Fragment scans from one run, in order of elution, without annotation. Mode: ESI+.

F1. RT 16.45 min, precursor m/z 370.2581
mz_array: [161.0400, 179.1832, 189.1560, 193.1696, 196.9539, 218.9986, 220.2341, 237.0597, 252.2957, 259.1885, 263.3202, 271.0627, 272.1953, 281.1651, 289.1625, 298.0681, 299.2177, 307.1689, 317.2397, 321.1356, 325.0635, 327.9850, 334.3937, 335.2118, 343.2629, 351.2971, 352.0689, 353.0314]
intensity_array: [100, 100, 34, 53, 177, 64, 54, 82, 40, 149, 95, 125, 36, 84, 72, 64, 646, 96, 1000, 61, 69, 48, 71, 473, 35, 85, 277, 254]

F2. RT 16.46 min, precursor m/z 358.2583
mz_array: [112.9599, 117.0889, 170.8279, 210.9233, 230.0972, 233.0619, 253.1721, 255.1768, 264.8336, 271.2023, 273.2281, 276.2487, 291.1558, 301.2656, 305.2389, 309.3362, 312.1440, 313.1054, 316.9770, 321.2838, 322.1841, 323.2112, 326.2288, 331.1676, 339.2752, 340.0840, 340.8904, 348.9352]
intensity_array: [263, 69, 65, 208, 66, 125, 75, 196, 581, 91, 1000, 152, 802, 145, 229, 235, 129, 187, 81, 187, 95, 693, 219, 140, 140, 531, 122, 141]

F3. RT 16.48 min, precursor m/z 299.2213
mz_array: [144.8830, 159.0591, 171.1384, 172.9883, 174.9595, 185.0073, 196.9918, 211.0774, 223.0252, 229.2073, 237.0831, 239.1271, 252.9916, 254.2789, 257.0570, 257.8346, 263.1350, 267.2132, 281.2001, 299.2206]
intensity_array: [36, 33, 42, 35, 33, 47, 63, 54, 41, 41, 70, 53, 265, 34, 118, 49, 280, 900, 1000, 69]

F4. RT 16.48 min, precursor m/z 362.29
mz_array: [149.0226, 233.2328, 267.1146, 287.2525, 298.9929, 305.1708, 321.2282, 326.1882, 327.0115, 344.1413, 345.2382]
intensity_array: [33, 53, 1000, 37, 875, 45, 43, 51, 33, 188, 66]

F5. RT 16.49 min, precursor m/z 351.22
mz_array: [161.0025, 211.2268, 235.1136, 245.0807, 251.1833, 263.0205, 275.3398, 280.1406, 281.1440, 291.1688, 300.2269, 305.1347, 315.2466, 316.2810, 322.2113, 333.0874, 333.7694]
intensity_array: [49, 39, 44, 44, 33, 62, 50, 112, 33, 40, 74, 49, 287, 106, 32, 1000, 87]

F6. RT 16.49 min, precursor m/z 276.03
mz_array: [81.9423, 94.9030, 123.9637, 148.0698, 164.0090, 164.9982, 171.1794, 183.0757, 188.9872, 194.1748, 204.0962, 212.2008, 215.1344, 216.1615, 217.1269, 220.2533, 221.1476, 231.1523, 232.1254, 234.8387, 257.1577, 258.0519, 259.1839]
intensity_array: [137, 30, 55, 31, 36, 33, 62, 129, 55, 65, 33, 68, 132, 89, 70, 50, 68, 115, 33, 1000, 193, 466, 130]

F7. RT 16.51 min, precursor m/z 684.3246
mz_array: [247.0567, 255.0833, 263.2499, 281.1235, 299.3500, 328.9146, 349.1261, 355.0833, 383.1201, 390.1974, 401.2934, 430.2396, 469.2952, 490.4561, 542.3830, 573.4531, 576.8822, 583.3065, 622.4938, 648.3653, 652.1799, 656.1577, 664.9130, 666.1667, 666.8224]
intensity_array: [124, 44, 232, 139, 649, 385, 116, 58, 216, 312, 108, 378, 197, 228, 416, 92, 135, 333, 268, 684, 467, 426, 1000, 74, 958]

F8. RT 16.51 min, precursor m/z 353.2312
mz_array: [263.1114, 281.2157, 299.1885, 317.1459, 335.1043]
intensity_array: [38, 42, 232, 349, 1000]

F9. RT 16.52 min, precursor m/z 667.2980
mz_array: [229.1972, 240.2073, 299.1775, 312.1488, 321.0081, 348.7953, 350.9684, 447.0389, 448.2089, 499.3998, 511.2259, 525.3875, 534.9000, 594.6992, 606.5721, 620.7875, 631.1552, 640.2792, 644.2230, 649.2158, 652.3135]
intensity_array: [79, 104, 473, 207, 371, 86, 106, 88, 112, 1000, 71, 69, 183, 221, 171, 80, 546, 84, 393, 545, 156]

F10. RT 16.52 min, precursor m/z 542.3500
mz_array: [215.0751, 243.2433, 287.2899, 303.3290, 317.2511, 330.9110, 362.3884, 375.2256, 383.4272, 391.2519, 419.1206, 463.3578, 479.2933, 482.4826, 507.2203, 510.4506, 524.2164, 525.1436]
intensity_array: [117, 398, 88, 30, 37, 62, 33, 56, 40, 121, 40, 132, 133, 40, 1000, 55, 41, 688]

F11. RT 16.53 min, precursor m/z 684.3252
mz_array: [205.2017, 219.2500, 252.9964, 282.1933, 290.0757, 341.9728, 428.9448, 430.1897, 438.9337, 501.8612, 529.3039, 549.1894, 570.4101, 603.5000, 622.4438, 624.3383, 632.1176, 638.8895, 641.6950, 642.3253, 643.7979, 648.8462, 649.5298, 655.6203, 658.6841, 667.4584]
intensity_array: [145, 48, 203, 188, 229, 93, 124, 617, 487, 154, 166, 330, 243, 60, 170, 309, 303, 627, 254, 318, 103, 1000, 163, 152, 482, 93]

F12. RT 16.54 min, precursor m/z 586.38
mz_array: [215.2185, 243.2039, 375.2596, 462.9857, 463.4890, 507.4441, 551.2030, 568.3016, 569.2123, 577.7039]
intensity_array: [39, 295, 39, 69, 62, 92, 1000, 35, 767, 31]

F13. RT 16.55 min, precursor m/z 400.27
mz_array: [135.1281, 164.9933, 195.1189, 236.7283, 240.8448, 245.0216, 249.3032, 271.2307, 279.2119, 293.1006, 295.0644, 297.2802, 310.9875, 315.0881, 318.2158, 319.2069, 329.2112, 340.2493, 347.0935, 354.1533, 355.1669, 364.9765, 373.3852, 379.7716, 382.0906, 382.7762, 391.1485, 391.7024]
intensity_array: [145, 149, 186, 161, 127, 116, 251, 134, 200, 183, 136, 542, 353, 140, 262, 191, 190, 119, 921, 156, 283, 617, 108, 224, 836, 1000, 295, 246]

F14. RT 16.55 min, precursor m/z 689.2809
mz_array: [273.1664, 341.0742, 371.2340, 373.3761, 420.4107, 455.2205, 462.1147, 463.1596, 467.1914, 480.8942, 487.4271, 499.2206, 521.7955, 561.0633, 579.0781, 591.2869, 597.1037, 627.4175, 639.3360, 642.9966, 654.2763, 657.1174, 671.2922, 672.2272]
intensity_array: [63, 363, 1000, 31, 58, 83, 45, 35, 31, 81, 37, 252, 36, 69, 496, 48, 149, 40, 44, 45, 52, 36, 168, 46]

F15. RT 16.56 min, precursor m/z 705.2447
mz_array: [264.8324, 354.9648, 356.9860, 489.1994, 613.2298, 635.2096, 655.1581, 673.2546]
intensity_array: [111, 37, 1000, 46, 40, 41, 78, 193]

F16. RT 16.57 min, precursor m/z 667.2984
mz_array: [291.0833, 376.8904, 378.2500, 429.8333, 456.3981, 473.4471, 517.6136, 520.0331, 559.1326, 573.3920, 618.7835, 631.7251, 646.8329, 650.5637, 651.3701, 653.6044]
intensity_array: [55, 319, 55, 35, 1000, 137, 211, 227, 287, 246, 267, 468, 272, 367, 342, 718]

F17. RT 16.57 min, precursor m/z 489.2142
mz_array: [143.0863, 224.0556, 257.1999, 263.2213, 265.1151, 270.8324, 275.1728, 293.2002, 317.3373, 338.2493, 355.3194, 373.2797, 383.1553, 391.3777, 408.0139, 409.4576, 421.0521, 429.2754, 441.0613, 442.7858, 443.3343, 451.3660, 453.1985, 467.1482, 470.4106, 471.2616, 480.2288, 480.7830]
intensity_array: [45, 51, 50, 70, 38, 128, 59, 360, 46, 38, 79, 147, 39, 1000, 73, 200, 77, 124, 77, 111, 217, 59, 66, 83, 180, 478, 114, 39]

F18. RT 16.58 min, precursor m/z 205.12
mz_array: [105.0603, 117.0407, 122.9931, 135.1006, 144.9644, 146.9328, 159.1326, 160.0013, 160.9925, 163.0731, 169.1116, 176.9983, 187.1364, 188.0251]
intensity_array: [49, 58, 39, 110, 512, 779, 166, 43, 191, 992, 67, 287, 1000, 73]

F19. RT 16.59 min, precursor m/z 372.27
mz_array: [128.8984, 146.9858, 181.0604, 198.9060, 221.2506, 237.2465, 239.0265, 240.8142, 259.0613, 260.1416, 291.2094, 301.1629, 308.1689, 309.1299, 312.2484, 319.1431, 327.1240, 328.8547, 331.2174, 336.1745, 337.1024, 354.2666, 355.0088, 363.2832]
intensity_array: [90, 88, 77, 166, 46, 40, 173, 82, 98, 107, 81, 245, 31, 1000, 43, 795, 54, 33, 38, 49, 977, 141, 49, 76]

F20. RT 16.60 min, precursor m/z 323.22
mz_array: [131.0094, 144.8337, 149.9329, 159.2060, 178.8586, 180.0536, 184.9358, 195.1080, 211.0827, 212.9243, 215.2280, 217.2292, 223.2137, 231.2059, 237.1706, 240.8967, 247.1399, 249.1933, 254.9836, 263.3207, 268.0496, 269.1206, 273.2425, 276.9751, 287.0535, 291.0504, 303.3128, 305.2014]
intensity_array: [33, 34, 33, 43, 41, 54, 33, 35, 108, 57, 32, 32, 45, 121, 77, 90, 54, 67, 88, 156, 126, 40, 592, 166, 105, 274, 56, 1000]

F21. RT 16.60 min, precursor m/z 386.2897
mz_array: [164.1739, 167.2169, 175.0926, 181.1585, 189.1700, 193.1236, 195.0765, 208.9621, 213.9350, 224.9677, 239.1461, 247.0350, 258.2318, 273.1869, 275.0688, 286.2265, 291.1001, 296.0602, 305.2756, 308.3394, 322.3096, 323.1652, 327.3403, 333.0679, 341.1579, 342.8255, 363.0111, 368.2081]
intensity_array: [84, 77, 248, 69, 153, 165, 161, 79, 84, 461, 86, 90, 61, 1000, 81, 150, 188, 94, 516, 154, 88, 926, 84, 62, 137, 79, 133, 320]

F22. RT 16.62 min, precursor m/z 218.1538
mz_array: [90.9592, 99.9667, 105.0562, 113.9458, 119.0897, 125.9596, 128.8960, 130.9751, 140.0444, 142.9382, 145.0409, 159.0148, 169.0442, 176.0056, 177.0145, 187.0203, 196.9788, 200.2219, 205.7984, 208.8142]
intensity_array: [162, 31, 154, 212, 37, 421, 32, 68, 84, 465, 544, 310, 427, 307, 86, 1000, 644, 82, 154, 32]

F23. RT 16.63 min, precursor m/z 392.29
mz_array: [148.9765, 150.0080, 167.0388, 167.8730, 209.2028, 261.0086, 278.9854, 280.1211, 330.3401, 349.1783, 356.1580, 374.1661]
intensity_array: [1000, 419, 165, 108, 53, 45, 98, 201, 56, 41, 49, 191]

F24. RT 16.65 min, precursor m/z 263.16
mz_array: [118.9864, 131.0802, 133.1575, 145.1043, 147.0036, 157.1076, 159.0436, 161.0028, 163.0137, 170.1533, 171.2223, 173.0857, 175.0540, 177.1490, 179.1361, 183.0997, 185.0755, 187.2113, 189.0164, 199.1994, 203.1411, 207.0233, 209.1415, 217.0317, 218.1690, 221.1149, 227.0678, 245.0992]
intensity_array: [93, 79, 86, 83, 392, 116, 370, 302, 73, 74, 47, 85, 225, 50, 61, 63, 459, 82, 391, 149, 678, 571, 77, 261, 154, 51, 349, 1000]

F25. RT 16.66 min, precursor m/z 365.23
mz_array: [169.0860, 187.1803, 203.0238, 217.0155, 219.0172, 253.2416, 255.2031, 267.3089, 279.0700, 285.0319, 291.2045, 293.1833, 295.3394, 297.1564, 311.1686, 315.3120, 319.0213, 323.9518, 325.0606, 329.1456, 333.1093, 346.1841, 347.1641, 348.2010, 356.1055]
intensity_array: [37, 49, 53, 63, 30, 44, 50, 58, 36, 53, 118, 54, 55, 113, 64, 103, 172, 37, 35, 230, 147, 39, 1000, 32, 40]

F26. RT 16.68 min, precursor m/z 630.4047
mz_array: [203.1951, 215.1525, 239.2052, 243.1722, 259.3201, 303.2086, 331.1318, 375.2687, 391.1013, 419.1985, 430.9325, 434.7764, 435.2779, 452.2037, 463.1868, 479.2757, 505.0529, 507.2163, 522.9290, 525.9357, 551.1505, 567.0352, 567.6907, 576.1783, 595.2447, 612.3039, 613.2224]
intensity_array: [31, 277, 65, 307, 144, 93, 356, 209, 166, 182, 41, 70, 36, 53, 95, 47, 37, 124, 47, 34, 137, 106, 69, 69, 1000, 159, 710]

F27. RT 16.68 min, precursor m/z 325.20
mz_array: [170.9608, 212.9609, 221.1259, 251.2473, 267.2392, 268.1293, 269.1678, 279.1502, 283.9167, 307.1375]
intensity_array: [37, 44, 33, 39, 53, 345, 1000, 129, 44, 512]

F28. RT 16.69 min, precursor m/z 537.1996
mz_array: [173.2216, 183.1158, 191.0095, 201.1472, 203.2602, 219.1956, 220.9646, 235.7972, 237.0138, 293.0905, 303.0909, 311.0686, 327.0956, 329.0161, 391.0350, 451.1841, 463.3192, 476.6776, 480.2816, 491.0718, 494.6956, 499.0804, 499.6648, 500.7053, 502.4262, 505.1430, 519.0817, 520.1826]
intensity_array: [112, 508, 353, 392, 67, 419, 68, 152, 299, 245, 71, 1000, 97, 299, 67, 85, 160, 111, 132, 193, 62, 85, 165, 56, 70, 69, 734, 108]

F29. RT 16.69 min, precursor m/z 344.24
mz_array: [156.1553, 212.0999, 214.8424, 226.2758, 228.0260, 234.1400, 235.9722, 236.9156, 258.1244, 260.0953, 262.0936, 273.2049, 276.9612, 281.1823, 285.3419, 289.1859, 290.3128, 294.8607, 295.8744, 299.0525, 308.2166, 309.1469, 312.3745, 317.1660, 325.1885, 326.1795, 326.8677, 334.7156]
intensity_array: [61, 126, 185, 54, 52, 156, 225, 58, 329, 96, 72, 50, 196, 574, 88, 81, 96, 98, 48, 397, 240, 866, 54, 108, 172, 1000, 272, 153]

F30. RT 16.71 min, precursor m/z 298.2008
mz_array: [117.1591, 121.1343, 134.9450, 143.1064, 154.2039, 156.8546, 171.0390, 173.0982, 174.9847, 177.1026, 183.1869, 193.2185, 198.0259, 199.1500, 203.1878, 209.0902, 211.0576, 217.1753, 221.1385, 227.0842, 245.0927, 251.2811, 252.1152, 262.3000, 263.1004, 266.2120, 280.1816, 281.0134]
intensity_array: [48, 85, 53, 52, 43, 73, 147, 51, 145, 76, 52, 189, 63, 106, 97, 268, 204, 82, 137, 357, 1000, 52, 51, 81, 784, 67, 367, 92]

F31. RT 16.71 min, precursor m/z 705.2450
mz_array: [217.0898, 229.0493, 265.0749, 354.9938, 357.0264, 358.0682, 375.7603, 564.0361, 596.1807, 600.9213, 614.2191, 635.8766, 636.4277, 656.1671, 669.7266, 674.1847, 675.0559, 688.2912]
intensity_array: [46, 33, 41, 50, 1000, 552, 38, 32, 34, 33, 97, 43, 63, 59, 32, 343, 48, 62]

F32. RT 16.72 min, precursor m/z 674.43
mz_array: [215.2012, 243.1118, 259.0435, 287.0372, 331.2474, 373.2770, 375.1612, 393.2509, 419.0747, 435.3122, 463.1708, 479.5620, 507.3695, 551.2189, 592.1402, 595.2542, 638.5513, 639.2653, 655.4330, 656.2256, 657.1218, 658.6966]
intensity_array: [165, 581, 48, 108, 72, 41, 146, 57, 98, 39, 195, 34, 186, 109, 32, 41, 46, 1000, 35, 37, 458, 52]

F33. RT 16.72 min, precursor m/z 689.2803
mz_array: [231.0354, 273.0689, 341.0209, 342.0041, 371.1884, 372.2126, 455.3640, 463.2868, 479.3425, 481.0341, 482.4016, 498.3017, 499.1174, 500.2485, 547.1124, 548.1904, 561.1276, 565.2407, 566.3376, 579.1269, 580.2018, 597.2099, 598.2610, 639.3300, 657.1217, 671.1729, 672.3024, 673.1201]
intensity_array: [34, 180, 665, 46, 1000, 240, 59, 47, 38, 105, 38, 36, 299, 53, 33, 38, 51, 65, 64, 634, 207, 308, 68, 54, 59, 231, 89, 32]

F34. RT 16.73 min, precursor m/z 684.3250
mz_array: [241.1154, 278.0804, 319.1359, 341.2173, 342.9510, 349.7244, 367.1653, 405.4280, 415.1699, 429.9880, 431.0444, 454.0796, 471.4561, 477.7238, 485.2028, 501.0925, 516.4737, 525.5174, 608.4518, 610.3649, 615.4763, 617.3730, 639.5707, 650.4488, 667.3911, 668.0857, 668.6990, 669.4783]
intensity_array: [265, 495, 354, 418, 215, 804, 482, 407, 393, 453, 230, 338, 324, 625, 256, 400, 484, 551, 209, 256, 592, 295, 492, 225, 655, 297, 1000, 806]

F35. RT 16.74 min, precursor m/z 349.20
mz_array: [193.1132, 211.1682, 229.1916, 285.2297, 295.0617, 299.1875, 303.1848, 313.1714, 317.1179, 331.1390]
intensity_array: [36, 36, 50, 32, 34, 127, 78, 382, 49, 1000]

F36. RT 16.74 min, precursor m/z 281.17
mz_array: [143.1061, 149.1245, 151.0559, 161.0844, 163.0888, 169.1070, 171.0233, 178.9951, 182.8455, 185.1134, 193.1066, 197.0771, 199.0638, 206.8290, 211.1478, 221.1393, 224.1527, 227.2142, 235.1760, 237.1480, 239.0197, 239.9502, 245.1725, 249.1111, 253.1404, 263.0752]
intensity_array: [45, 59, 77, 54, 61, 57, 143, 32, 32, 46, 56, 76, 67, 43, 104, 185, 59, 36, 56, 129, 124, 50, 278, 48, 88, 1000]

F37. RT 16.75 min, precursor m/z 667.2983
mz_array: [238.9577, 297.2455, 299.3613, 315.2809, 349.2517, 367.1936, 381.3630, 387.3626, 389.0799, 393.3457, 405.3312, 421.3799, 432.2046, 446.5342, 455.0622, 511.3247, 512.8363, 541.0073, 553.3871, 580.8666, 584.8804, 590.0786, 623.0284, 636.0090, 641.5760, 650.6231, 651.2581, 651.7928]
intensity_array: [31, 235, 260, 85, 103, 73, 82, 67, 493, 143, 193, 66, 169, 79, 174, 118, 106, 243, 148, 169, 79, 137, 166, 130, 177, 45, 1000, 85]

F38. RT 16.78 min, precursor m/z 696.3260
mz_array: [255.1756, 337.3315, 343.3694, 358.3731, 364.3217, 387.3818, 443.9430, 512.8564, 518.4464, 538.4076, 562.9150, 572.3334, 603.5650, 613.2500, 624.7653, 658.3606, 661.1421, 667.8903, 678.3748, 679.3436]
intensity_array: [228, 618, 249, 111, 438, 137, 184, 132, 305, 329, 998, 49, 281, 72, 299, 193, 120, 442, 1000, 505]

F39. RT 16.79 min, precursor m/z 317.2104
mz_array: [183.0593, 199.0433, 203.1139, 205.0515, 215.0559, 229.1558, 239.2454, 253.1732, 257.1635, 258.9671, 263.0905, 276.0862, 281.1119, 289.0505, 299.1321]
intensity_array: [36, 37, 38, 123, 65, 103, 38, 87, 48, 55, 101, 32, 295, 40, 1000]

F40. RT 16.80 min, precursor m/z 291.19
mz_array: [106.9949, 109.0897, 133.0737, 135.0082, 137.0963, 145.1193, 147.0582, 149.0366, 157.1038, 159.1924, 161.2001, 163.1759, 171.0179, 175.1342, 177.0127, 184.9857, 187.0190, 195.0781, 197.1584, 203.1390, 207.2469, 213.1220, 230.9451, 233.1463, 237.2625, 249.2495, 255.2541, 273.1173]
intensity_array: [42, 119, 54, 94, 53, 51, 74, 548, 42, 50, 104, 51, 87, 54, 82, 58, 42, 40, 98, 42, 63, 53, 53, 66, 44, 58, 188, 1000]

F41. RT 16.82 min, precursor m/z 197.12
mz_array: [104.9166, 135.0185, 136.9684, 161.0049, 165.0376, 178.9870]
intensity_array: [45, 558, 114, 130, 179, 1000]

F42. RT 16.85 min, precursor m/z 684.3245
mz_array: [201.0358, 208.9900, 264.9509, 281.2112, 315.2070, 354.8083, 356.8823, 366.2818, 419.1983, 428.8107, 440.8693, 464.2903, 466.9449, 488.9673, 536.9939, 541.2642, 560.6182, 566.3867, 612.5410, 623.3898, 629.2343, 637.7359, 639.3076, 648.1216, 649.0491, 651.2770, 665.5273, 666.2553]
intensity_array: [106, 330, 249, 116, 95, 194, 290, 127, 188, 320, 139, 101, 110, 102, 347, 336, 175, 314, 109, 447, 279, 195, 628, 204, 102, 97, 774, 1000]

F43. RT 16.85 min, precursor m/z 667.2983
mz_array: [268.0216, 299.2802, 325.0341, 343.7977, 376.3849, 380.3025, 447.2774, 460.1287, 468.5215, 507.4167, 531.0588, 609.3140, 611.0198, 620.9310, 623.1382, 631.2159, 648.2964, 649.8439, 657.9019]
intensity_array: [99, 562, 158, 548, 123, 119, 101, 112, 359, 45, 268, 349, 385, 652, 538, 1000, 357, 712, 352]

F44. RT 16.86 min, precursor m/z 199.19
mz_array: [81.9214, 82.9946, 97.1103, 98.0840, 100.0772, 100.9647, 107.0402, 108.0065, 111.0146, 111.9964, 114.0184, 121.1096, 122.0214, 128.0097, 129.1075, 133.1713, 134.8661, 141.1013, 157.0030, 157.8990, 171.0125, 180.9964, 181.8527]
intensity_array: [54, 77, 55, 72, 34, 31, 70, 73, 80, 36, 44, 54, 76, 37, 55, 36, 44, 33, 169, 1000, 122, 384, 37]

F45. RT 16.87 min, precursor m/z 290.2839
mz_array: [97.9781, 149.1256, 175.1608, 191.1914, 205.1189, 232.1581, 245.1427, 247.2333, 258.8443, 272.0877, 272.9151, 281.1461]
intensity_array: [1000, 71, 45, 37, 137, 44, 39, 37, 35, 238, 67, 92]

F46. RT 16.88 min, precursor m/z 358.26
mz_array: [152.9373, 171.2060, 175.0573, 225.1351, 228.1828, 243.0658, 244.2226, 248.8020, 261.3001, 264.3333, 273.0910, 276.3143, 285.2594, 291.0142, 295.2074, 305.1934, 309.1988, 313.0002, 313.9069, 317.0171, 319.8312, 322.1208, 322.9687, 326.2637, 336.1280, 340.2654, 341.0873, 349.6801]
intensity_array: [318, 77, 206, 655, 98, 109, 72, 72, 75, 78, 1000, 104, 75, 553, 372, 884, 120, 450, 81, 202, 137, 98, 598, 91, 128, 635, 385, 88]

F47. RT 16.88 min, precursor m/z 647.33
mz_array: [260.8763, 265.2728, 277.2032, 325.1544, 365.1991, 368.1400, 405.1735, 425.1925, 447.0619, 460.9557, 485.3276, 525.0334, 530.9170, 545.2114, 557.2896, 569.5567, 579.1177, 593.0811, 600.7994, 605.8334, 610.9294, 611.4333, 629.5063]
intensity_array: [83, 321, 980, 204, 112, 74, 133, 547, 189, 225, 126, 499, 392, 132, 124, 216, 177, 123, 341, 38, 267, 385, 1000]

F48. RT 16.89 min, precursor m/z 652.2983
mz_array: [183.1989, 197.0544, 209.1550, 256.7348, 275.2549, 281.2763, 297.0673, 299.1649, 312.9461, 317.1539, 343.3155, 384.9877, 409.1696, 415.1198, 453.8862, 495.0288, 507.3493, 520.5292, 524.8095, 534.7065, 579.7289, 594.2894, 602.1700, 606.3336, 617.0125, 633.5442, 634.3953, 635.0764]
intensity_array: [100, 178, 180, 224, 81, 103, 118, 426, 58, 346, 117, 275, 108, 132, 56, 125, 329, 120, 171, 88, 129, 79, 357, 74, 522, 381, 1000, 80]

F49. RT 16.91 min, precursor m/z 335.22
mz_array: [94.9571, 149.0895, 155.0278, 169.0851, 177.1823, 179.1851, 184.8302, 197.1309, 205.0161, 210.8713, 215.0415, 221.1268, 223.2125, 225.2169, 233.0237, 237.0609, 243.1387, 247.1987, 253.0213, 261.1120, 263.2419, 271.1853, 275.1464, 281.1026, 289.1748, 291.1964, 299.1832, 317.2163]
intensity_array: [34, 65, 75, 94, 38, 43, 34, 69, 57, 67, 33, 79, 51, 58, 37, 32, 50, 52, 42, 67, 110, 55, 50, 447, 119, 33, 690, 1000]

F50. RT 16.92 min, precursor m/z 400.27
mz_array: [151.1786, 155.1186, 171.0227, 179.0059, 205.1085, 213.2348, 249.2639, 253.1511, 263.1305, 266.0632, 277.0511, 284.3356, 287.1240, 301.3151, 317.1159, 321.3985, 329.1485, 331.2478, 337.1458, 347.1037, 355.1471, 359.0610, 364.8156, 368.0879, 373.3661, 382.0263, 383.1238, 390.9012]
intensity_array: [170, 200, 297, 275, 346, 140, 149, 147, 473, 300, 160, 263, 244, 136, 148, 154, 330, 301, 576, 291, 927, 444, 867, 340, 151, 225, 1000, 301]

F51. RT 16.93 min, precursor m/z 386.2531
mz_array: [117.0603, 119.0055, 120.9384, 135.0077, 136.9912, 149.0227, 161.0881, 169.0133, 179.1918, 180.0492, 193.1859, 219.2047, 221.1480, 232.2767, 235.0670, 247.2246, 253.1989, 281.2874, 299.2059, 305.1078, 317.2704, 323.2838, 335.0378, 350.1028, 350.7303, 351.3274, 367.9314, 368.8854]
intensity_array: [63, 70, 84, 77, 111, 136, 204, 63, 111, 65, 70, 71, 111, 89, 62, 77, 89, 66, 285, 149, 1000, 77, 224, 171, 81, 76, 219, 396]

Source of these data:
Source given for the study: sea water
MS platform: TSQ Vantage (Thermo Scientific)
Run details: material: surface seawater; method: reverse phase LC, TSQ Vantage SRM, ESI; setting: coastal bay, surface water
Study: MetaboLights MTBLS293 - GNPS Metabolites from surface seawater collected in Narragansett Bay
Tags: sea water
